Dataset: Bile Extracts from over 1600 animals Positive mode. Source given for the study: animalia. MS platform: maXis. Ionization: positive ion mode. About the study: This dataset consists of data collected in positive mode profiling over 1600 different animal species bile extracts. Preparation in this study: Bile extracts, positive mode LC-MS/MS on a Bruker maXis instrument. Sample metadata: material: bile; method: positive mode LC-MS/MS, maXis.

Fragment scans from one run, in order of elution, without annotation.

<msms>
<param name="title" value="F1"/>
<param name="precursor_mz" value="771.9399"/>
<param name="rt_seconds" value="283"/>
<mz>538.281 524.290 523.284 522.284 505.275 504.274 502.231 487.270 486.261 482.297 467.292 466.294 465.287 464.283 462.267 417.334 339.276 208.065</mz>
<rel>5 10 20 62 8 32 8 15 20 9 7 10 35 100 8 5 9 5</rel>
</msms>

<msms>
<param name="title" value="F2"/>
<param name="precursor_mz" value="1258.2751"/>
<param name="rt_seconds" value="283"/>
<mz>1023.601 1022.609 1021.587 1001.617 1000.604 999.607 523.290 522.275 501.300 500.303 500.234 498.283 483.295 482.292 482.211 466.275 465.292 464.285</mz>
<rel>16 14 30 14 40 57 27 52 11 41 11 14 35 72 10 11 35 100</rel>
</msms>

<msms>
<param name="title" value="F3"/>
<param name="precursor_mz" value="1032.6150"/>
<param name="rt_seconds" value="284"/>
<mz>500.303 497.290 483.293 482.292 466.282 465.284 464.281 418.339 417.335 400.324 399.325</mz>
<rel>5 4 6 22 10 32 100 5 21 4 15</rel>
</msms>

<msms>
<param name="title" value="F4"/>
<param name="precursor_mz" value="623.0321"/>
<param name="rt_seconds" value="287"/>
<mz>623.031 558.018 541.010 540.007 478.984 477.989 475.993 457.981 455.986 415.971 413.975 395.967 393.967 351.960 331.951 329.959 289.943 287.948</mz>
<rel>100 32 12 98 5 38 21 6 19 14 16 4 22 9 9 4 7 4</rel>
</msms>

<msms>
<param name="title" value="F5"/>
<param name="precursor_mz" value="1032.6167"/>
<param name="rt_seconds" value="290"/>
<mz>500.303 497.291 483.295 482.290 479.283 479.257 466.288 465.284 464.281 418.340 417.334 400.324 399.328</mz>
<rel>4 5 6 23 4 3 8 32 100 9 16 3 12</rel>
</msms>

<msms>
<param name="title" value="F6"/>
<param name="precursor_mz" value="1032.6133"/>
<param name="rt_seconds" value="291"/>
<mz>500.299 497.288 483.299 482.291 480.266 479.280 466.280 465.283 464.281 462.274 418.339 417.335 400.325 399.327</mz>
<rel>4 7 4 19 4 5 9 28 100 4 4 17 4 11</rel>
</msms>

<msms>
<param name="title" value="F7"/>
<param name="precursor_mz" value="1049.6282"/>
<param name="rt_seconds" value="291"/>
<mz>522.291 516.307 500.295 498.286 497.288 482.289 481.281 480.280 475.339 470.385 465.284 464.276 463.266 462.262 418.342 417.337 399.323 337.254</mz>
<rel>16 14 16 31 20 33 16 51 16 14 28 100 26 88 14 46 38 22</rel>
</msms>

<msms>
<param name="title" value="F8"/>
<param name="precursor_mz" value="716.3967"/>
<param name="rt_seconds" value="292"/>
<mz>716.401 542.382 541.365 540.369 540.301 522.358 339.286 258.105 185.079 184.074 105.111 104.110 104.023</mz>
<rel>20 4 13 26 9 13 3 3 11 100 4 22 3</rel>
</msms>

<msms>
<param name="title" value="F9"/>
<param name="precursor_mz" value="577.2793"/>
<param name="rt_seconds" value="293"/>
<mz>577.277 571.265 562.305 556.252 544.293 538.248 526.296 526.274 505.307 504.308 461.294 457.338 379.297 254.196 250.104 227.179 148.005 142.937</mz>
<rel>100 3 3 5 7 8 5 5 9 18 4 3 8 4 3 3 15 7</rel>
</msms>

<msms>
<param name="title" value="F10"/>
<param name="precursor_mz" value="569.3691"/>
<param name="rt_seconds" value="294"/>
<mz>551.373 533.354 516.341 515.333 476.342 475.341 475.300 473.326 457.321 397.308 380.304 379.297 362.287 361.286 253.195 145.099 138.051 137.047</mz>
<rel>7 18 24 55 8 40 16 7 7 9 9 30 7 21 8 7 9 100</rel>
</msms>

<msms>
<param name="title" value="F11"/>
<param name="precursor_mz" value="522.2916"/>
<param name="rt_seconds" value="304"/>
<mz>504.268 488.265 488.236 487.241 486.266 486.178 444.333 361.223 241.193 219.208 214.165 201.156 184.075 159.125 149.015 148.006 147.120 145.103</mz>
<rel>14 6 6 10 94 9 6 8 11 9 6 12 15 6 6 100 7 8</rel>
</msms>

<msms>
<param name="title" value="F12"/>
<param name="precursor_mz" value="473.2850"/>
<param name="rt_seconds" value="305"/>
<mz>473.289 458.252 414.293 295.218 287.134 201.128 157.043 111.043</mz>
<rel>100 4 19 7 4 4 4 6</rel>
</msms>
